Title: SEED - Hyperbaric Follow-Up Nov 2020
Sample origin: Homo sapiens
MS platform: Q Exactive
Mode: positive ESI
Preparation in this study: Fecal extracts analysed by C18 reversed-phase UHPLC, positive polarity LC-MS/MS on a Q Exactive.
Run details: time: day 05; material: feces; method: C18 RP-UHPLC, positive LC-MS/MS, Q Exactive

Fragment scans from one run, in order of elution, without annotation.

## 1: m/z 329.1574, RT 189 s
strong (>30%): 255.121 329.157
medium (5-30%): 50.063 70.066 80.024 91.889 100.097 104.097 123.043 137.058 138.065 165.053 181.084 183.064 197.079

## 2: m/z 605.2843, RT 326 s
strong (>30%): 123.042 137.057 197.079
medium (5-30%): 55.972 121.063 165.052 179.068 193.084 211.092 237.111 253.104 285.132 370.072

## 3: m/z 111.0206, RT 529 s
strong (>30%): 88.005 97.010
medium (5-30%): 55.055 93.071
weak (<5%): 52.972 55.019 57.936 61.919 67.055 69.034 70.066 79.000 79.055 83.050 83.086 91.055 95.050

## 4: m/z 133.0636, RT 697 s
strong (>30%): 133.064
medium (5-30%): 92.038
weak (<5%): 65.027 69.979

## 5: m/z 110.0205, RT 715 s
strong (>30%): 87.005
medium (5-30%): 72.938 77.999 96.010
weak (<5%): 90.948
